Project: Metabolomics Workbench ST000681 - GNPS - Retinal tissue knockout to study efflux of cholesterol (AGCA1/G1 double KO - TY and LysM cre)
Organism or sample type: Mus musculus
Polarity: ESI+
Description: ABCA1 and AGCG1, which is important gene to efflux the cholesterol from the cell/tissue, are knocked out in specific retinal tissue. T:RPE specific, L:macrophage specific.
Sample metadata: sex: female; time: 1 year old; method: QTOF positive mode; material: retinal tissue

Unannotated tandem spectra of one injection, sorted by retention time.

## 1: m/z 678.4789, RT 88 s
mz	RelativeIntensity
678.474	40.2
665.425	100.0
661.459	4.4
634.450	31.9
617.429	5.6
600.472	12.5

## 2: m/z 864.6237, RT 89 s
mz	RelativeIntensity
864.622	75.9
679.413	5.7
678.470	97.3
665.416	100.0
661.454	10.2
634.452	27.3
617.430	5.5
600.469	10.8

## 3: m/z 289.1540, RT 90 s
mz	RelativeIntensity
289.154	22.5
272.236	4.4
271.200	5.5
227.189	6.1
215.133	4.9
187.111	9.2
169.066	7.0
159.123	5.1
157.099	53.7
149.022	100.0
142.075	53.3
141.070	56.9
131.078	4.6
129.126	7.6

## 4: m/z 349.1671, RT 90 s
mz	RelativeIntensity
349.169	27.6
313.258	5.1
313.233	14.9
313.209	6.4
313.168	5.5
313.141	16.6
303.185	24.4
289.215	11.7
289.150	15.2
285.169	19.7
271.205	4.5
271.156	4.2
267.163	4.2
205.088	16.7
157.104	9.8
149.023	100.0
141.069	5.8

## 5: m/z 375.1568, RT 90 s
mz	RelativeIntensity
375.155	66.7
366.325	15.4
366.266	35.4
355.201	28.5
349.293	96.3
349.225	15.3
349.179	20.5
313.142	26.6
303.185	31.4
289.158	17.7
285.170	15.7
273.181	34.4
225.089	26.7
195.120	36.9
173.057	76.9
157.100	100.0
149.024	14.2
142.078	56.5

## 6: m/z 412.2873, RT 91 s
mz	RelativeIntensity
395.262	7.8
377.315	8.2
377.287	15.8
377.170	100.0
375.247	9.8
375.161	24.6
366.338	8.8
366.273	8.9
349.288	20.0
349.230	7.3
309.187	7.7
303.184	10.4
292.991	7.3
274.978	9.6
173.057	13.3
159.114	21.4
157.099	11.4
59.063	10.1

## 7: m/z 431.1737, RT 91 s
mz	RelativeIntensity
431.172	39.2
412.288	29.0
412.238	13.3
395.260	19.8
377.324	8.7
377.267	14.8
377.168	100.0
375.160	29.3
366.267	8.8
349.293	11.6
349.268	12.1
303.180	10.1
292.996	8.6
273.177	8.3
225.090	8.5
225.045	10.4
159.114	14.5
59.063	8.5

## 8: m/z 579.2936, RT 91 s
mz	RelativeIntensity
579.289	17.5
431.258	7.7
431.215	20.7
431.173	15.5
412.294	7.0
395.266	8.1
377.289	4.2
377.263	6.1
377.170	25.1
375.241	4.2
375.153	7.7
349.297	4.5
301.140	100.0

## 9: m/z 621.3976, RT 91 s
mz	RelativeIntensity
621.396	100.0
579.370	16.1
579.291	7.1
431.197	13.5
412.298	3.0
377.169	8.1
301.140	59.0

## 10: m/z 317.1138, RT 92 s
mz	RelativeIntensity
317.115	21.3
314.343	100.0
297.246	10.2

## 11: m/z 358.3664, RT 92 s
mz	RelativeIntensity
358.367	100.0
341.093	9.2
317.114	22.0
314.341	88.4
297.242	7.6
291.234	5.7

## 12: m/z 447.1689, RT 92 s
mz	RelativeIntensity
447.169	9.7
400.342	100.0
358.368	31.7
341.269	5.9
317.115	5.0
314.343	12.9

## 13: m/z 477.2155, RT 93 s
mz	RelativeIntensity
477.218	16.4
447.188	5.2
447.166	10.0
435.172	24.1
400.341	100.0
379.103	4.0
358.371	28.1
341.272	5.3
317.118	5.1
314.339	8.0
303.181	5.7
229.002	20.4
183.042	8.9
165.030	6.2

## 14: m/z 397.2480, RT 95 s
mz	RelativeIntensity
372.274	5.8
372.217	12.1
361.313	4.3
361.277	7.1
361.174	37.0
355.193	18.8
346.277	36.6
323.264	4.5
309.185	12.1
305.249	5.1
159.116	100.0
149.023	5.5
144.093	5.8
133.065	36.2
119.086	7.4
59.062	41.2

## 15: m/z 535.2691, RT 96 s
mz	RelativeIntensity
535.270	56.5
533.345	91.4
512.415	100.0
495.393	9.5
327.201	38.3
59.062	23.0

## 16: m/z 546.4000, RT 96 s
mz	RelativeIntensity
546.396	28.1
535.420	12.2
535.366	8.6
535.343	16.6
535.270	93.2
533.345	100.0
529.375	8.4
512.414	92.0
495.402	4.2
495.379	4.6
327.200	31.6

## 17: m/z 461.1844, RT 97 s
mz	RelativeIntensity
445.377	16.2
445.291	100.0
445.235	9.2
445.188	86.6
433.168	5.2
389.131	35.5
383.332	55.5
383.260	4.9
383.168	9.9
377.095	5.4
335.175	11.8
333.069	11.8
301.144	30.9
279.109	6.6
271.204	7.7
223.054	17.7
147.116	4.9
59.061	5.0

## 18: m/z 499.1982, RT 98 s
mz	RelativeIntensity
499.197	100.0
489.319	71.3
473.344	60.2
473.263	19.9
468.388	31.5
457.147	29.3
451.361	5.6
283.173	9.9
250.985	4.9

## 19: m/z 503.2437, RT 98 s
mz	RelativeIntensity
503.242	10.8
499.354	5.3
499.198	100.0
489.319	38.1
473.346	32.9
473.265	10.0
468.389	19.4
457.152	34.4
451.368	4.9
283.174	5.1
250.984	6.0
59.062	10.1

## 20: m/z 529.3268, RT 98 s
mz	RelativeIntensity
529.326	23.7
503.316	4.0
503.246	16.1
499.359	4.1
499.336	4.5
499.195	100.0
489.322	36.8
486.354	4.3
473.343	33.9
473.266	10.2
468.393	13.7
457.150	31.0
451.375	7.0
250.983	8.3
59.062	11.2

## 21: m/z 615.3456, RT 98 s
mz	RelativeIntensity
615.343	15.8
600.469	100.0
583.441	4.7
499.195	5.9
415.252	29.1
177.111	4.2

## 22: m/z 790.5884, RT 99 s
mz	RelativeIntensity
790.588	100.0
746.563	89.9
615.346	5.1
600.464	21.8
591.356	10.4
547.329	16.2
415.254	4.0
177.111	4.6
133.085	5.0

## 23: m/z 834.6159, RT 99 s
mz	RelativeIntensity
834.613	75.6
790.589	100.0
746.563	50.2
635.385	6.7
600.470	10.5
591.354	14.8
547.332	8.2
133.085	4.3

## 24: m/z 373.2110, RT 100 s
mz	RelativeIntensity
373.210	100.0
337.214	12.9
337.104	2.5
279.099	2.3
160.119	5.1
159.114	4.0
149.023	55.1
134.069	3.0
133.064	5.3
59.062	3.0

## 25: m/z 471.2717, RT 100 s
mz	RelativeIntensity
471.272	25.3
454.299	100.0
454.173	31.8
436.281	23.4
431.325	17.1
431.210	77.9
415.216	8.3
413.269	5.7
407.284	7.0
407.248	5.8
393.234	6.6
373.211	76.6
337.202	6.1
313.275	58.6
225.044	5.6
135.080	8.7
119.086	56.8
59.062	5.3

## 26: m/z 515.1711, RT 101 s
mz	RelativeIntensity
515.168	25.3
510.356	100.0
492.342	4.9
184.073	86.6

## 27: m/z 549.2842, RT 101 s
mz	RelativeIntensity
549.283	77.7
515.422	7.1
515.170	32.3
510.354	100.0
492.346	6.1
184.073	34.4
59.062	25.4

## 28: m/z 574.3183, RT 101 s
mz	RelativeIntensity
574.318	40.4
557.288	93.1
550.305	95.4
549.285	100.0
533.290	66.1
515.175	35.4
510.353	96.7
423.220	20.0
421.203	13.6
309.134	11.0
279.159	66.7
271.136	7.5
237.162	19.2
205.084	26.0
184.073	14.8
149.022	40.1
133.066	7.6
119.085	59.5

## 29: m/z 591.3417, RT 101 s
mz	RelativeIntensity
591.340	100.0
574.318	47.9
557.297	98.3
550.303	74.2
549.285	93.3
539.281	11.5
533.289	43.2
515.178	25.4
510.355	57.4
423.231	16.9
421.205	16.9
309.140	12.0
289.151	13.3
279.159	79.4
205.086	36.7
149.024	36.9
119.086	11.1
59.062	23.2

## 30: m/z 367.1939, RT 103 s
mz	RelativeIntensity
367.196	30.7
314.341	100.0
301.142	52.3
282.278	4.3
88.113	11.2

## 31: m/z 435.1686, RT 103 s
mz	RelativeIntensity
435.168	13.1
429.319	100.0
424.366	22.2
407.339	13.4
239.150	17.2
229.002	7.6

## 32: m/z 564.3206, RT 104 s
mz	RelativeIntensity
564.321	18.2
532.336	100.0
522.353	80.5
504.343	4.8
496.344	10.8
492.344	29.5
473.264	31.6
413.195	5.7
327.289	13.9
184.074	9.1
146.981	9.0
88.111	14.3

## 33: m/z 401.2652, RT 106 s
mz	RelativeIntensity
401.264	25.7
385.291	100.0
380.335	17.1
363.310	32.9
195.122	26.9

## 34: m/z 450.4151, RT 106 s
mz	RelativeIntensity
450.417	7.3
401.266	37.1
385.291	100.0
380.335	18.7
363.310	28.3
317.206	4.1
195.122	17.7
88.111	9.5

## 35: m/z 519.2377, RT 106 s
mz	RelativeIntensity
491.231	47.5
435.169	100.0
401.259	5.1
385.288	10.3
379.109	11.5
229.001	53.0
183.040	13.7
165.028	6.5

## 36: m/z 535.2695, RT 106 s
mz	RelativeIntensity
535.268	100.0
519.374	3.3
491.232	25.3
435.169	71.0
385.290	6.1
379.109	6.7
229.000	27.2
183.044	5.9
59.062	57.5

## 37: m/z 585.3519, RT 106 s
mz	RelativeIntensity
585.352	8.8
535.269	100.0
519.255	6.1
491.229	24.6
435.169	51.4
385.290	4.4
379.112	6.1
229.003	11.7
59.062	5.1

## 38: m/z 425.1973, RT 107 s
mz	RelativeIntensity
425.198	43.4
408.341	77.9
408.263	17.8
383.192	4.6
319.111	8.8
254.250	4.1
240.152	69.0
239.147	100.0
178.114	5.8
177.111	7.7
155.010	7.8
151.096	4.9
134.090	16.2
133.085	58.9
89.060	15.0

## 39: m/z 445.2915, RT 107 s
mz	RelativeIntensity
445.294	93.5
425.368	100.0
425.284	12.7
425.202	42.5
408.344	69.1
408.265	6.5
408.251	5.3
407.351	4.2
319.211	4.1
319.114	7.5
240.153	70.3
239.149	85.8
239.061	5.4
177.113	8.0
155.006	6.3
134.092	6.8
133.083	10.9
59.062	7.5

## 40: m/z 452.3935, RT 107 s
mz	RelativeIntensity
445.376	4.2
445.293	100.0
445.234	27.2
425.369	68.7
425.301	5.3
425.199	36.8
408.343	43.9
408.264	9.8
240.151	39.3
239.149	50.3
177.110	4.7

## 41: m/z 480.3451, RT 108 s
mz	RelativeIntensity
480.343	100.0
462.297	12.4
452.375	22.4
452.326	7.2
445.377	5.5
445.292	79.1
445.221	22.3
445.180	5.5
435.363	10.3
435.176	9.4
425.369	57.1
425.277	8.3
425.203	18.2
408.340	44.1
339.289	29.0
240.152	22.1
239.148	35.5
184.069	7.7

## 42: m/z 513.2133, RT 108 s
mz	RelativeIntensity
513.213	43.8
499.198	25.7
480.335	8.9
457.151	100.0
445.291	4.5
250.983	7.3

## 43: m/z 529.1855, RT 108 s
mz	RelativeIntensity
529.191	14.8
513.364	6.0
513.213	40.3
499.200	13.7
480.335	4.6
473.127	13.4
457.152	100.0
250.983	7.3

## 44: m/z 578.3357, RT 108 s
mz	RelativeIntensity
578.339	71.6
538.349	32.0
529.274	9.9
529.188	33.7
513.409	4.8
513.366	4.6
513.215	38.6
499.200	14.0
480.350	4.2
473.126	32.1
457.151	100.0
435.168	7.3
259.013	8.9
184.073	16.5
88.112	41.9

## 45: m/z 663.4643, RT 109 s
mz	RelativeIntensity
663.464	100.0
661.353	1.7
578.443	3.8
578.415	2.6
578.332	40.5
538.348	8.0
529.330	1.7
529.196	9.0
513.377	2.0
513.215	11.8
499.198	4.1
491.228	2.4
480.340	2.1
473.129	8.6
465.182	2.4
457.152	32.2
435.172	3.8
184.070	2.9

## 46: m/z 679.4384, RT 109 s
mz	RelativeIntensity
679.438	72.3
663.465	100.0
578.334	16.3
529.186	4.7
513.210	7.1
457.149	15.2

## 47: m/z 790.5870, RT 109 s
mz	RelativeIntensity
790.589	70.0
746.564	100.0
679.439	6.6
663.468	4.4
591.359	8.3
547.332	18.4
177.112	4.1
133.085	4.6

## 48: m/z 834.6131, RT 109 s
mz	RelativeIntensity
834.617	26.8
790.591	100.0
746.564	75.0
591.360	12.1
547.332	10.1

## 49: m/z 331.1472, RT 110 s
mz	RelativeIntensity
314.147	7.7
235.145	100.0
220.122	70.3
205.100	15.7
149.023	8.0

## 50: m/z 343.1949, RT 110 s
mz	RelativeIntensity
343.196	54.1
336.317	26.4
336.127	5.0
331.214	6.8
319.286	53.0
302.141	7.8
235.150	37.5
220.124	26.5
169.160	5.5
151.096	100.0

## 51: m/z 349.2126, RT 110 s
mz	RelativeIntensity
349.213	100.0
343.342	11.1
343.275	7.0
343.193	85.7
336.310	22.2
336.212	5.3
336.137	5.0
331.221	9.5
331.135	7.8
319.280	38.0
302.137	4.8
284.264	5.6
236.150	8.5
235.148	25.3
220.124	17.4
201.041	4.3
163.076	7.6
151.096	43.5

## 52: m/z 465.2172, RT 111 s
mz	RelativeIntensity
465.223	15.6
439.322	13.4
439.248	89.6
349.212	100.0
343.193	52.8
336.314	13.4
331.217	9.2
331.146	30.4
319.285	23.3
263.125	8.7
259.008	9.0
237.164	19.0
235.147	74.3
220.123	25.0
207.102	13.6
159.119	9.8
135.083	11.1
119.087	13.8

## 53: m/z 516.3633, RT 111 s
mz	RelativeIntensity
516.363	20.6
510.355	55.8
492.343	21.9
457.290	5.7
327.288	9.8
184.073	100.0
124.999	9.0

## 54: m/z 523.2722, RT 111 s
mz	RelativeIntensity
523.270	47.1
516.362	83.3
510.353	100.0
492.345	37.9
457.291	36.1
327.292	15.5
184.073	71.6
59.063	33.7

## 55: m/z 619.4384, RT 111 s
mz	RelativeIntensity
619.439	95.0
591.385	100.0
549.297	100.0
516.363	5.0
510.353	10.1
490.241	7.3

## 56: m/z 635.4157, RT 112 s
mz	RelativeIntensity
635.413	93.0
619.437	100.0
591.386	53.4
549.291	53.8
510.361	4.6

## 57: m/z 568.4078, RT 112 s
mz	RelativeIntensity
568.410	12.0
510.355	100.0
492.345	7.0
184.073	12.8

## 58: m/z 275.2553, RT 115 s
mz	RelativeIntensity
119.082	15.2
118.925	45.6
107.074	57.7
69.073	57.9
57.072	100.0
56.966	10.5

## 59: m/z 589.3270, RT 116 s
mz	RelativeIntensity
589.325	29.7
548.312	100.0
532.334	5.2
531.273	8.4
489.239	19.1
473.265	4.3
59.063	4.9

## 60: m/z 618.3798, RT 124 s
mz	RelativeIntensity
618.379	100.0
531.274	1.5
503.336	11.5
503.254	1.7
447.193	1.0
433.155	0.9
88.113	20.4
